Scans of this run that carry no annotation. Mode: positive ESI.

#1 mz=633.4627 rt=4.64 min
(95.0711 49)  (203.1885 49)  (317.2786 49)  (321.2520 106)  (336.2935 65)  (337.2413 61)  (339.2625 999)  (340.2676 309)  (341.2762 76)  (342.2454 49)  (342.2853 58)  (343.2101 53)  (361.3155 50)  (613.5247 82)

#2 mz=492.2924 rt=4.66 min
(164.1725 479)  (218.1521 467)  (275.3216 461)  (295.3267 327)  (317.3421 999)  (333.3215 438)  (334.3204 333)  (351.3318 672)  (369.3545 374)  (411.3636 415)  (412.3504 497)  (423.4772 415)  (435.4182 321)  (490.4687 497)

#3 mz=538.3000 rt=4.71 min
(192.1836 318)  (272.2131 239)  (288.2422 345)  (351.4281 278)  (364.2453 680)  (459.4362 274)  (472.4890 278)  (488.4265 296)  (520.4672 999)  (521.4714 287)  (522.4665 500)  (523.4770 256)  (536.4737 888)  (536.5261 579)

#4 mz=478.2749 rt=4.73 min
(121.1553 370)  (161.1668 335)  (163.1667 329)  (164.1755 999)  (165.1821 341)  (167.9971 358)  (172.1268 317)  (192.1840 711)  (193.1923 329)  (243.7760 364)  (297.3097 417)  (406.3866 728)  (413.1616 317)  (420.4525 335)

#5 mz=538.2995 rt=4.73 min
(164.1785 344)  (187.2273 425)  (245.2242 393)  (266.1713 375)  (287.2351 466)  (288.2419 375)  (317.3465 583)  (364.2489 692)  (366.2449 371)  (488.4366 457)  (520.4605 999)  (521.4726 552)  (522.4722 448)  (536.4642 809)

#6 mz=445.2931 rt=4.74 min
(137.1214 708)  (163.1896 736)  (205.9967 777)  (211.1450 708)  (273.1791 819)  (315.2957 958)  (339.3492 694)  (345.3447 736)  (351.3333 930)  (385.3966 999)  (386.4188 694)  (415.4360 694)  (443.3203 722)  (443.4198 902)

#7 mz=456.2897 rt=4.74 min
(179.1478 169)  (192.1863 103)  (209.9031 105)  (210.1982 273)  (217.1392 103)  (246.1924 196)  (248.1943 178)  (333.3152 149)  (399.3937 121)  (411.3589 235)  (424.4078 999)  (425.4138 198)  (426.4063 469)  (427.4095 189)

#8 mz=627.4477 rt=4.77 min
(315.2975 999)  (316.3048 118)  (317.2943 68)  (317.3470 128)  (333.3162 923)  (334.3209 209)  (335.3625 94)  (336.3617 56)  (351.3355 430)  (352.3356 64)  (591.6291 123)  (592.6181 98)  (609.6440 165)  (610.6511 134)

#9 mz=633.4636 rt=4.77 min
(317.3455 209)  (321.3217 83)  (336.3747 51)  (339.3369 999)  (340.3391 262)  (341.3524 179)

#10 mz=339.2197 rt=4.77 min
(58.0435 483)  (159.1486 728)  (168.1571 483)  (171.1889 559)  (189.1769 457)  (196.1765 483)  (251.2001 474)  (281.3125 491)  (303.3622 661)  (321.3192 931)  (323.3374 830)  (324.3466 457)  (337.3504 593)  (337.3785 999)

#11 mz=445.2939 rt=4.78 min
(140.9468 337)  (155.2039 405)  (191.2253 307)  (203.9137 319)  (252.7134 313)  (315.2993 668)  (316.3059 350)  (333.3159 447)  (350.1328 343)  (351.3392 926)  (364.7366 356)  (383.3659 534)  (385.4034 999)  (443.4764 472)

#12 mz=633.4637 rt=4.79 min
(269.1674 74)  (299.2628 53)  (317.2312 53)  (317.2800 90)  (318.2851 72)  (321.2471 67)  (322.2569 55)  (335.2935 54)  (337.2693 55)  (337.3086 76)  (339.2621 999)  (340.2661 323)  (341.2857 148)  (342.2938 57)

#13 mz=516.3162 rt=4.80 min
(151.1104 175)  (169.0835 177)  (179.1078 319)  (179.1759 173)  (215.0924 264)  (222.2121 268)  (246.1435 310)  (248.1425 186)  (340.2040 999)  (341.2112 259)  (342.1961 335)  (482.3693 273)  (483.3654 171)  (484.3476 312)

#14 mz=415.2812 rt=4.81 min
(133.0645 127)  (144.0860 60)  (171.0443 62)  (227.1438 70)  (281.1346 69)  (317.2079 324)  (318.2102 118)  (333.1744 88)  (335.1944 70)  (339.1913 274)  (355.2228 999)  (356.2253 350)  (357.2372 81)  (358.2230 60)

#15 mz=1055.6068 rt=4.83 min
(272.0915 123)  (288.1244 108)  (306.1381 74)  (364.0885 154)  (365.0895 99)  (366.0878 131)  (370.0914 78)  (490.2068 115)  (520.2428 95)  (522.2486 83)  (538.2545 999)  (539.2618 228)  (540.2510 503)  (541.2507 131)

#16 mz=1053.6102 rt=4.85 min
(323.0888 101)  (364.0907 94)  (366.0883 91)  (520.2397 184)  (521.2358 73)  (523.2729 69)  (536.2294 87)  (537.2455 83)  (538.2547 999)  (539.2549 205)  (540.2516 307)  (540.3135 75)  (550.7668 79)  (633.3726 83)

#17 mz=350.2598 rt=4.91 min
(94.0407 458)  (123.1177 495)  (131.0948 440)  (139.1110 559)  (149.0197 431)  (163.1450 779)  (172.1208 468)  (206.0969 504)  (239.1849 449)  (259.2055 468)  (266.1285 486)  (305.1501 522)  (330.2112 440)  (348.2226 999)

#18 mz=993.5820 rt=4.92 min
(260.0897 84)  (323.0926 98)  (364.0930 142)  (365.0891 82)  (366.0891 166)  (478.2334 897)  (479.2374 466)  (480.2302 440)  (481.2422 95)  (488.2188 142)  (506.2253 87)  (538.2525 999)  (539.2573 572)  (540.2512 247)

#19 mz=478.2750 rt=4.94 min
(424.2179 382)  (475.2238 490)  (475.7273 877)  (476.2210 999)  (476.7248 391)

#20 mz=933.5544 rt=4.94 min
(478.2335 999)  (479.2359 255)  (480.2305 256)  (481.2343 61)

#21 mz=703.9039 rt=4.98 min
(200.0449 117)  (218.0573 116)  (424.2198 143)  (434.2014 116)  (438.1681 165)  (457.2489 95)  (475.2229 999)  (475.7249 269)  (476.2242 535)  (476.7229 313)  (477.2220 121)  (477.7150 109)  (478.2312 99)  (494.1935 112)

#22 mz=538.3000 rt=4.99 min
(230.0761 297)  (260.0829 191)  (288.1221 256)  (364.0923 447)  (432.1963 287)  (438.1735 281)  (478.2344 452)  (490.2232 219)  (494.1993 999)  (495.2030 413)  (496.1891 514)  (533.2291 219)  (534.2416 279)  (536.2389 338)

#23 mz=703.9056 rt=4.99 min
(424.2262 231)  (425.2246 104)  (432.1934 182)  (434.1966 124)  (438.1762 173)  (440.1686 118)  (456.2509 129)  (475.2227 999)  (475.7250 452)  (476.2241 510)  (476.7229 231)  (477.2253 210)  (477.7230 206)  (494.1901 191)

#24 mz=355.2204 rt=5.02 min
(119.0886 286)  (129.0050 308)  (162.0871 303)  (189.0551 291)  (191.1404 383)  (244.1101 291)  (260.9859 303)  (261.2180 445)  (279.1866 508)  (280.1916 325)  (287.1496 331)  (295.1733 291)  (325.1777 999)  (353.2263 394)

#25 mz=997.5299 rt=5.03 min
(438.1732 250)  (439.1774 208)  (440.1684 306)  (478.2317 999)  (479.2351 403)  (480.2300 294)  (494.1989 464)  (496.1982 184)  (538.2527 481)  (539.2593 209)  (540.2051 682)  (540.2527 263)  (541.2086 256)  (542.2064 448)

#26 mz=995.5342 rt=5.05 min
(365.0940 140)  (432.2001 158)  (433.1999 231)  (438.1719 211)  (478.2320 839)  (479.2307 422)  (480.2305 240)  (481.2386 167)  (494.1932 208)  (536.2391 162)  (538.2527 999)  (540.2024 678)  (540.2512 250)  (542.1985 257)

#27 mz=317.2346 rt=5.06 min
(149.0956 47)  (162.9769 53)  (287.1617 42)  (299.1972 181)  (300.2051 41)  (315.1932 999)

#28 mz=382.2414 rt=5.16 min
(168.1089 554)  (176.8292 544)  (242.2053 623)  (243.1012 604)  (275.2443 623)  (295.1829 752)  (299.1301 534)  (313.1815 732)  (321.0699 613)  (323.1593 604)  (335.1838 564)  (379.2473 999)  (380.0205 544)  (380.2501 653)

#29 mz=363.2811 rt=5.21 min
(139.0339 254)  (147.0829 232)  (216.1634 245)  (234.0490 286)  (235.1218 250)  (249.0945 259)  (263.1702 245)  (275.2096 268)  (293.2278 368)  (306.1458 259)  (315.1603 304)  (344.1887 245)  (361.1951 595)  (361.2365 999)

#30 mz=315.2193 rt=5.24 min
(143.0859 694)  (175.1076 429)  (181.0078 446)  (185.1344 595)  (199.1151 512)  (233.1333 429)  (239.1760 611)  (253.0801 471)  (263.1861 537)  (281.1990 454)  (289.2237 454)  (292.1245 479)  (299.2000 999)  (313.1709 759)

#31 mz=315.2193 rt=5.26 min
(109.0630 266)  (129.0795 282)  (131.0882 292)  (159.0836 255)  (183.1264 266)  (187.1527 255)  (204.9181 287)  (217.1549 239)  (223.1458 276)  (228.1137 266)  (268.2205 250)  (287.1664 266)  (299.1930 999)  (300.2101 245)

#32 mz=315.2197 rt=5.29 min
(96.8835 529)  (134.9834 367)  (137.0979 338)  (167.0113 433)  (179.0908 367)  (189.1264 352)  (212.0710 331)  (214.1277 345)  (267.2101 587)  (286.2132 375)  (299.1975 647)  (300.1995 705)  (313.1232 382)  (313.1743 999)

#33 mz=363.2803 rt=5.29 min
(124.9932 597)  (131.0474 494)  (145.0939 525)  (153.0234 536)  (177.1255 474)  (208.0992 484)  (226.9733 577)  (231.0720 494)  (252.1000 546)  (253.1944 484)  (266.1066 453)  (315.9235 494)  (317.1910 453)  (361.2375 999)

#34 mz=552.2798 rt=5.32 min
(119.1191 455)  (134.0966 737)  (242.0813 599)  (244.0637 999)  (302.0959 482)  (337.0735 599)  (355.2076 441)  (357.2383 413)  (369.0598 496)  (378.0715 716)  (380.2024 448)  (398.2612 496)  (421.2487 434)  (534.2257 689)

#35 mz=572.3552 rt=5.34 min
(145.1010 590)  (165.0599 602)  (196.0914 602)  (239.1578 602)  (277.1422 855)  (305.1786 602)  (313.1490 999)  (338.2046 650)  (357.2420 614)  (359.2072 638)  (394.2521 638)  (569.3140 626)  (570.2792 830)  (570.4769 638)

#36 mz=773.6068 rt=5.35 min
(365.2007 42)  (381.1976 49)  (396.2306 54)  (398.2667 999)  (399.2687 382)  (400.2698 93)  (411.2110 52)

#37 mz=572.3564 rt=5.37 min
(156.1457 763)  (219.9203 708)  (240.1219 874)  (261.0759 694)  (262.1091 791)  (264.0166 680)  (285.2239 722)  (304.2059 805)  (329.1965 736)  (396.1083 777)  (433.7557 749)  (437.2400 749)  (569.4171 736)  (570.2918 999)

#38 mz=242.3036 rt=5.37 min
(111.0631 509)  (119.0907 453)  (128.0619 434)  (145.0554 481)  (149.9713 415)  (150.0639 481)  (156.0611 641)  (158.1213 462)  (162.9733 999)  (166.0866 594)  (178.1359 481)  (182.0938 443)  (214.1217 500)  (223.1399 443)

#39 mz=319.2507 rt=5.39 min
(97.0972 74)  (129.0798 84)  (139.0294 67)  (146.1073 67)  (165.8972 74)  (191.0719 74)  (193.0521 68)  (249.1703 68)  (277.1923 84)  (293.1737 71)  (299.2001 212)  (301.2135 999)  (317.1769 91)  (317.2080 569)

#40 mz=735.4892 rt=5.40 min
(289.1772 999)  (290.1762 226)  (307.1868 933)  (309.1697 481)  (341.2046 269)  (347.2196 418)  (348.2232 242)  (398.2662 212)  (407.2541 279)  (409.1946 272)  (411.2680 680)  (412.2736 408)  (527.7518 212)  (733.4056 212)

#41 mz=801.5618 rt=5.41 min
(163.1175 519)  (207.0299 418)  (309.1698 588)  (335.0902 457)  (356.1796 488)  (395.2147 387)  (411.2697 449)  (471.2714 573)  (476.2242 527)  (478.2327 999)  (479.2599 418)  (480.2280 542)  (603.3438 410)  (661.5107 418)

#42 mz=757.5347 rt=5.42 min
(195.1029 736)  (199.1126 694)  (203.1058 694)  (250.1637 694)  (273.1440 777)  (280.2119 763)  (347.2133 930)  (365.1134 749)  (401.1934 749)  (436.2215 875)  (459.2421 999)  (460.2307 749)  (464.2609 708)  (516.2078 736)

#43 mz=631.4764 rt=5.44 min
(242.2861 149)  (315.1611 161)  (317.1779 924)  (318.1816 190)  (333.1673 157)  (333.2056 170)  (335.1876 999)  (336.1904 376)  (353.1984 386)  (595.4073 302)  (596.4089 317)  (597.4092 153)  (613.4102 521)  (614.4172 217)

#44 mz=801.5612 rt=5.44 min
(171.1174 599)  (255.0975 666)  (293.0095 679)  (311.1870 693)  (336.2008 626)  (368.2567 999)  (411.2731 986)  (412.2682 866)  (493.1538 679)  (493.2466 613)  (506.2575 852)  (522.2789 613)  (558.2745 693)  (568.3631 746)

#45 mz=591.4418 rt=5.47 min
(263.1303 262)  (279.1952 219)  (281.1421 183)  (295.1580 903)  (296.1627 238)  (313.1685 999)  (314.1648 226)  (317.1768 344)  (319.2247 461)  (331.1818 248)  (335.1873 347)  (339.1929 170)  (573.3837 993)  (574.3842 294)

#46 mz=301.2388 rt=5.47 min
(91.0565 554)  (105.0739 771)  (109.0944 500)  (110.1048 597)  (121.0293 608)  (140.1390 543)  (159.1165 999)  (173.0939 793)  (187.1477 521)  (197.1071 619)  (209.0736 489)  (258.2703 500)  (281.1421 500)  (285.2216 662)

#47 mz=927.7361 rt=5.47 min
(317.1797 700)  (318.1850 203)  (335.1886 965)  (336.1948 166)  (341.2050 283)  (353.1964 364)  (354.2039 147)  (478.2361 195)  (613.4183 111)  (629.4071 133)  (631.4237 999)  (632.4286 422)  (633.4351 132)  (637.4433 94)

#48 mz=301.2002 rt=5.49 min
(103.0146 736)  (107.0814 591)  (123.1138 736)  (145.1071 854)  (157.0948 591)  (159.1137 658)  (161.1378 697)  (169.0442 591)  (180.1098 605)  (215.1776 999)  (271.1736 591)  (273.1814 591)  (274.2086 605)  (282.2859 815)

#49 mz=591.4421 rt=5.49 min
(263.1299 252)  (264.1340 148)  (279.1919 175)  (281.1419 192)  (293.2060 429)  (295.1579 780)  (296.1632 307)  (301.1740 218)  (313.1692 400)  (317.1791 383)  (319.2229 273)  (335.1861 252)  (573.3820 999)  (574.3806 324)

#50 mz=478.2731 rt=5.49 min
(109.0674 632)  (109.0986 540)  (151.0801 500)  (165.0908 500)  (179.0750 510)  (181.0538 612)  (199.1044 571)  (230.0509 500)  (244.1417 601)  (279.1963 999)  (283.1279 510)  (333.1917 693)  (419.0459 510)  (476.2220 601)

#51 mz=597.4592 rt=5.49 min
(279.1922 51)  (301.1753 999)  (302.1783 186)  (303.1758 45)  (341.2065 196)  (342.2080 79)

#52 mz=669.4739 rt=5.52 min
(271.1620 375)  (279.1939 450)  (301.1727 999)  (313.1711 725)  (331.1819 369)  (347.2141 462)  (369.6868 343)  (380.1596 406)  (413.2647 425)  (414.2320 393)  (414.2641 356)  (591.3799 500)  (592.4038 524)  (598.3730 350)

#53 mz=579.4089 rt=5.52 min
(247.1573 80)  (279.1931 999)  (280.1963 569)  (281.1973 100)  (301.1729 250)  (319.2247 496)  (320.2273 466)  (321.2309 161)  (322.1381 80)  (325.1734 92)  (518.2244 93)  (547.3727 142)  (548.3764 105)  (559.3793 94)

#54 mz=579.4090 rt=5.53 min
(141.0521 90)  (279.1925 999)  (280.1962 900)  (281.2000 183)  (301.1760 321)  (302.1776 162)  (313.1728 97)  (319.2238 352)  (320.2265 486)  (321.1844 125)  (321.2298 167)  (325.1707 130)  (355.1736 89)  (547.3679 147)

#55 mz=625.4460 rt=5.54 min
(263.1282 52)  (271.1520 47)  (279.1954 88)  (295.1559 96)  (301.1753 999)  (302.1780 222)  (313.1688 90)  (315.1763 57)  (335.2212 47)  (368.2378 41)  (371.1650 50)  (371.2148 47)  (551.3611 112)  (623.4039 52)

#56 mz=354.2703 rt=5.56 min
(173.2015 41)  (279.1930 999)  (280.1956 80)  (297.1143 60)  (298.1113 48)  (311.1299 98)  (329.1393 86)  (330.1656 41)

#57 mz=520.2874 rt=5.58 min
(109.0658 613)  (151.0751 659)  (164.1129 999)  (215.7910 613)  (235.1435 625)  (247.1702 557)  (252.2361 568)  (263.1313 625)  (270.1997 602)  (279.1940 954)  (281.1389 613)  (307.2405 568)  (353.2041 625)  (518.2464 647)

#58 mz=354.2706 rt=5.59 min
(95.0841 61)  (101.9428 55)  (140.1462 56)  (167.1089 129)  (225.0753 61)  (263.2340 59)  (279.1024 56)  (279.1920 999)  (280.1022 68)  (280.2007 140)  (312.1996 55)  (314.1738 62)  (329.1422 85)  (335.1768 65)

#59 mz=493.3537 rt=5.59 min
(123.0453 439)  (137.1003 430)  (158.0991 467)  (161.0593 430)  (164.1087 999)  (165.1061 579)  (192.1051 476)  (215.1804 448)  (257.0661 532)  (259.1250 439)  (288.9096 448)  (295.1601 476)  (458.8907 457)  (466.2350 626)

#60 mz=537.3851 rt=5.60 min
(127.0345 56)  (171.0589 41)  (216.0957 41)  (279.1932 999)  (280.1954 154)  (281.2005 44)  (287.1494 50)  (535.2305 47)  (535.2465 45)  (535.2599 84)  (535.2822 48)  (535.3257 52)

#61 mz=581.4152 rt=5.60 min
(136.0653 627)  (175.1573 627)  (187.1142 558)  (275.2266 534)  (291.1894 534)  (301.1684 999)  (313.1660 534)  (321.2039 558)  (328.0990 593)  (336.0551 569)  (433.2202 581)  (450.7363 546)  (522.1415 569)  (526.1645 709)

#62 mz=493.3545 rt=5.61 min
(109.0649 569)  (124.0689 825)  (142.0603 930)  (147.0512 569)  (155.0663 999)  (156.1403 755)  (166.0837 569)  (235.1284 639)  (301.1711 744)  (360.1291 627)  (363.1528 592)  (369.7736 604)  (392.2029 592)  (422.1622 581)

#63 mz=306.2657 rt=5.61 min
(78.0974 283)  (107.0480 278)  (131.0849 300)  (149.1314 305)  (156.0931 278)  (163.1094 289)  (178.9944 383)  (183.1201 999)  (198.1331 289)  (207.1237 300)  (239.2402 305)  (249.1567 316)  (267.1162 283)  (286.2225 311)

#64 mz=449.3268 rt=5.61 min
(241.1091 576)  (257.1161 521)  (257.2215 543)  (295.1572 771)  (313.1640 739)  (338.1707 543)  (373.1705 999)  (381.1913 576)  (391.2468 543)  (395.2592 598)  (406.2235 663)  (426.7129 576)  (432.0736 532)  (447.2495 913)

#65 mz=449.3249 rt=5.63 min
(111.0432 554)  (157.0640 563)  (159.0750 427)  (199.0976 454)  (216.0939 445)  (217.0985 427)  (281.1456 881)  (314.1171 436)  (339.1627 591)  (373.1675 445)  (377.1829 999)  (393.7053 527)  (407.2240 954)  (447.5052 472)

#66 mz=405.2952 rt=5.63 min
(111.1151 999)  (131.0604 981)  (145.0189 824)  (155.0826 894)  (173.0695 929)  (182.9750 824)  (194.0172 894)  (213.0565 981)  (265.1680 824)  (281.1167 841)  (382.2210 859)  (387.7381 894)  (388.2007 946)  (399.8215 894)

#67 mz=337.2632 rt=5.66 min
(103.0567 191)  (121.0641 255)  (133.0871 158)  (149.0927 154)  (165.0898 999)  (180.9676 154)  (197.0230 228)  (227.0389 158)  (227.1275 570)  (261.1046 194)  (282.2003 158)  (304.1605 181)  (313.1634 178)  (313.6703 154)

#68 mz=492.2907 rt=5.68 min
(137.0930 652)  (178.0894 999)  (192.1004 695)  (243.1781 630)  (260.1923 586)  (329.2482 608)  (340.2074 717)  (348.1688 597)  (357.1601 706)  (418.2079 803)  (420.2188 782)  (464.2465 847)  (489.2632 630)  (490.2469 782)

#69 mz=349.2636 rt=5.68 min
(129.0703 114)  (133.1055 121)  (136.0584 134)  (140.1106 131)  (145.0625 159)  (161.0979 121)  (165.1262 116)  (167.1037 129)  (203.1130 167)  (219.0122 131)  (263.1281 121)  (303.1689 124)  (315.1489 147)  (347.2202 999)

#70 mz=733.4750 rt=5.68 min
(190.0524 165)  (235.1095 151)  (289.1790 525)  (290.1819 204)  (307.1870 513)  (345.3709 165)  (349.2253 212)  (361.2332 999)  (398.2590 257)  (405.2231 366)  (418.2122 165)  (419.2104 181)  (420.2068 204)  (731.3958 165)

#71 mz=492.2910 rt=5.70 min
(150.0899 485)  (164.1064 420)  (165.0556 549)  (192.1058 479)  (354.1723 345)  (365.1733 374)  (378.2135 321)  (395.1939 339)  (401.1924 316)  (418.2118 648)  (420.2257 999)  (429.3006 339)  (457.4707 339)  (490.2896 508)

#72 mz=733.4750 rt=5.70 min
(129.0522 122)  (199.0570 92)  (289.1771 999)  (290.1823 83)  (307.1884 617)  (308.1993 86)  (351.1754 110)  (361.2338 130)  (362.2529 89)  (405.2247 561)  (406.2274 120)  (423.2335 79)  (716.4044 110)  (731.3909 94)

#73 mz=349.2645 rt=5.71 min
(110.1254 125)  (131.0858 119)  (133.1010 125)  (143.0155 125)  (151.0967 186)  (166.0248 131)  (181.0853 125)  (224.2467 131)  (235.1695 131)  (243.1468 169)  (279.1695 125)  (297.1073 119)  (329.2068 128)  (347.2190 999)

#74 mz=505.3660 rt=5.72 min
(121.9986 414)  (134.0600 422)  (147.1189 414)  (159.1136 414)  (165.1132 520)  (168.0799 463)  (217.1283 446)  (264.1555 999)  (265.1566 479)  (350.1838 495)  (366.1859 422)  (366.6862 690)  (367.1840 479)  (471.2529 422)

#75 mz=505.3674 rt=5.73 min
(112.0795 492)  (139.0876 347)  (161.1316 361)  (201.0798 281)  (222.1508 319)  (248.1402 277)  (264.1569 605)  (265.1572 352)  (335.2060 277)  (366.1861 999)  (366.6827 877)  (367.1913 342)  (375.1923 441)  (503.2437 347)

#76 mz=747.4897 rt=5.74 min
(169.1031 461)  (289.1766 999)  (290.1799 555)  (316.1739 487)  (323.2404 436)  (373.2645 453)  (405.2257 521)  (423.2115 598)  (437.1811 470)  (480.2945 427)  (586.7940 427)  (615.4072 453)  (694.3779 418)  (703.2578 436)

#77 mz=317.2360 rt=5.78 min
(118.0310 300)  (133.1008 300)  (147.0851 344)  (147.1768 337)  (171.0964 344)  (199.1571 400)  (207.1754 337)  (210.0526 287)  (214.1011 369)  (224.9297 300)  (296.1584 325)  (301.2180 512)  (308.1367 356)  (315.1924 999)

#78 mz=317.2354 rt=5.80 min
(115.0406 488)  (147.1213 611)  (151.1138 488)  (168.0825 566)  (172.0687 544)  (205.1239 577)  (213.1092 522)  (228.1464 522)  (270.1497 500)  (275.8908 544)  (301.2485 500)  (315.1146 544)  (315.1937 999)  (315.2240 833)

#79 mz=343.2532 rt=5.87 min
(121.0990 371)  (131.0880 237)  (135.1217 212)  (231.0683 225)  (265.1760 217)  (295.1596 487)  (304.1324 241)  (310.2345 646)  (311.1620 254)  (311.2394 333)  (313.1698 575)  (325.2128 329)  (326.2135 454)  (341.2091 999)

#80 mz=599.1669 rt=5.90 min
(131.0846 385)  (194.0532 999)  (260.1344 392)  (286.1487 392)  (295.1662 407)  (301.1685 437)  (302.1750 385)  (349.2294 363)  (369.1767 363)  (370.8732 400)  (501.1982 370)  (540.5637 518)  (578.1281 607)  (597.3406 370)

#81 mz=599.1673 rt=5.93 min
(149.0233 970)  (192.9683 524)  (240.2878 524)  (260.0922 669)  (290.1816 533)  (301.1706 999)  (304.6981 543)  (340.1863 543)  (403.2314 582)  (415.2073 543)  (446.6809 524)  (554.2136 514)  (577.1317 553)  (596.3039 630)

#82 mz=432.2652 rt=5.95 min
(136.0368 714)  (174.0868 628)  (213.0710 785)  (219.1411 628)  (235.0934 728)  (264.1385 656)  (265.1258 642)  (282.1426 600)  (313.2008 728)  (321.2431 614)  (331.1768 628)  (374.1945 671)  (399.2215 999)  (407.3895 656)

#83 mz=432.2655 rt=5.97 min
(355.1575 999)

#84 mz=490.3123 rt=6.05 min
(151.0891 908)  (157.1040 688)  (187.1767 804)  (257.1000 701)  (270.0937 999)  (304.1042 675)  (325.6629 817)  (380.6588 817)  (384.1518 740)  (451.0782 830)  (481.3627 766)  (487.3036 766)  (488.2497 830)  (488.2698 882)

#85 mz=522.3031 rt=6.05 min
(151.9268 206)  (226.1367 202)  (233.0688 191)  (263.1305 191)  (301.1651 210)  (379.1965 198)  (433.2323 179)  (439.1172 191)  (448.2172 206)  (465.2450 206)  (478.7379 229)  (488.2770 191)  (519.2576 187)  (520.2428 999)

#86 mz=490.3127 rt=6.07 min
(490.2708 999)

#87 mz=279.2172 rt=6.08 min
(95.0833 454)  (109.1025 445)  (110.1044 490)  (137.1300 445)  (153.0918 472)  (166.1272 454)  (186.8339 509)  (208.0899 490)  (244.2121 463)  (245.2200 563)  (270.1495 454)  (272.1385 481)  (277.1778 999)  (277.2109 626)

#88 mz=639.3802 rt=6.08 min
(143.0868 307)  (163.0788 246)  (209.1045 246)  (245.0992 257)  (308.2900 268)  (347.1291 324)  (349.2383 318)  (364.1389 279)  (365.1424 268)  (373.2410 279)  (385.1567 324)  (389.2252 251)  (411.0977 268)  (447.1733 999)

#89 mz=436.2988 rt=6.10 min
(147.0453 251)  (164.0676 158)  (200.0489 254)  (224.2018 137)  (268.1704 145)  (309.1650 287)  (406.2138 999)  (407.2190 300)  (408.2157 144)  (419.2711 234)  (433.2289 271)  (434.1567 131)  (434.2237 426)  (434.2860 216)

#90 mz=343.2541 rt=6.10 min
(113.8717 365)  (119.0817 324)  (121.0989 344)  (124.0467 358)  (199.0136 400)  (239.1016 338)  (267.0576 358)  (295.1888 434)  (321.1469 331)  (325.2133 999)  (326.2214 455)  (327.6809 317)  (341.1450 351)  (341.2063 565)

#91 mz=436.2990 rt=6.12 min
(147.0426 208)  (301.1718 252)  (309.1664 187)  (321.2364 168)  (349.2005 155)  (367.2184 153)  (389.2079 132)  (403.2279 157)  (406.2128 999)  (407.2171 290)  (408.2032 189)  (420.2731 132)  (433.2224 147)  (434.2258 413)

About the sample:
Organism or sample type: Cyanobacteria
MS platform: maXis
Preparation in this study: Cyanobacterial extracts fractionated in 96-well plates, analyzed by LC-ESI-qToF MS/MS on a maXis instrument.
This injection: method: LC-ESI-qToF MS/MS, maXis
Title: Cyanobacteria
Accession: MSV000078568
